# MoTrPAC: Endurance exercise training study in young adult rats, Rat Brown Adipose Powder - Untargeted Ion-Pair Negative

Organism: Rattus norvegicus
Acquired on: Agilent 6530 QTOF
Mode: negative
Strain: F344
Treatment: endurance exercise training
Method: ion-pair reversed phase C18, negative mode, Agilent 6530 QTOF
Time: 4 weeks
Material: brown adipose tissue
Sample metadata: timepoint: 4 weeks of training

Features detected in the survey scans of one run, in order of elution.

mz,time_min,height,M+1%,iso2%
981.018,6.90,9.7e3,74,24
748.965,6.90,9.6e3,24,-
128.015,6.90,8.4e3,-,-
254.038,6.90,8.0e3,-,-
338.012,6.90,7.9e3,-,-
629.014,6.90,6.3e3,41,-
59.005,6.90,6.2e3,-,-
1037.031,6.90,5.8e3,50,-
177.006,6.90,4.5e3,-,-
740.922,6.90,4.0e3,-,-
738.926,6.90,3.9e3,-,-
1040.035,6.90,3.8e3,-,-
734.943,6.90,3.4e3,-,-
1055.997,6.90,3.0e3,-,-
431.891,6.90,3.0e3,-,-
692.947,6.90,2.9e3,-,-
1095.950,6.90,2.7e3,-,-
1008.007,6.90,2.6e3,-,-
1145.069,6.90,2.5e3,-,-
1133.580,6.90,2.3e3,-,-
485.970,6.92,1.1e4,-,-
476.000,6.92,1.1e4,-,-
979.860,6.92,1.1e4,-,-
475.024,6.92,1.0e4,-,-
1062.014,6.92,1.0e4,43,33
986.031,6.92,9.4e3,40,28
407.935,6.92,9.3e3,-,-
498.023,6.92,8.5e3,-,-
190.989,6.92,7.5e3,-,-
729.996,6.92,7.1e3,-,-
427.914,6.92,7.0e3,-,-
936.048,6.92,6.8e3,-,-
330.004,6.92,6.5e3,-,-
1059.007,6.92,4.4e3,-,-
346.240,6.92,3.5e3,-,-
995.989,6.92,3.4e3,62,-
433.985,6.92,2.6e3,-,-
1003.995,6.92,2.4e3,-,-
737.925,6.92,2.4e3,-,-
167.020,6.95,2.2e3,-,-
288.120,6.97,1.1e4,-,-
78.960,6.97,7.9e3,-,-
538.025,6.97,4.7e3,-,-
253.010,6.97,4.4e3,-,-
255.984,6.97,3.4e3,-,-
368.153,6.97,3.3e3,-,-
456.017,6.97,3.2e3,-,-
365.003,6.97,3.1e3,-,-
268.975,6.97,2.8e3,-,-
354.061,6.97,2.8e3,-,-
465.983,6.97,2.5e3,-,-
385.024,6.97,2.4e3,-,-
467.974,6.97,2.3e3,-,-
290.961,6.99,4.9e3,-,-
110.986,6.99,4.2e3,-,-
310.102,6.99,2.9e3,-,-
160.062,6.99,2.4e3,-,-
350.978,7.00,5.7e3,-,-
372.961,7.00,3.7e3,-,-
274.991,7.02,3.9e3,-,-
296.973,7.02,2.4e3,-,-
432.980,7.04,3.6e3,-,-
390.933,7.04,2.8e3,-,-
378.981,7.04,2.4e3,-,-
350.108,7.04,2.3e3,-,-
96.970,7.05,7.8e3,-,-
229.012,7.05,5.2e3,-,-
356.994,7.05,4.0e3,-,-
115.921,7.05,3.5e3,-,-
400.978,7.05,3.5e3,-,-
311.015,7.05,2.4e3,-,-
358.947,7.07,6.2e3,-,-
119.947,7.07,4.0e3,-,-
346.297,7.07,4.0e3,-,-
218.007,7.07,3.1e3,-,-
347.013,7.07,3.1e3,-,-
134.895,7.07,2.7e3,-,-
482.978,7.07,2.5e3,-,-
242.965,7.07,2.4e3,-,-
514.982,7.07,2.2e3,-,-
340.997,7.09,1.0e4,-,-
143.991,7.09,5.4e3,-,-
387.026,7.09,5.0e3,-,-
282.958,7.09,4.3e3,-,-
100.934,7.09,3.9e3,-,-
176.988,7.09,3.3e3,-,-
580.987,7.09,3.3e3,-,-
334.978,7.09,2.8e3,-,-
313.989,7.09,2.4e3,-,-
335.009,7.09,2.2e3,-,-
505.002,7.10,7.7e3,23,-
440.960,7.10,4.8e3,-,-
99.926,7.10,4.1e3,-,-
474.968,7.10,3.9e3,-,-
587.005,7.10,3.6e3,-,-
318.974,7.10,3.5e3,-,-
438.991,7.10,3.4e3,-,-
223.020,7.10,3.1e3,-,-
237.951,7.10,2.8e3,-,-
598.957,7.10,2.7e3,-,-
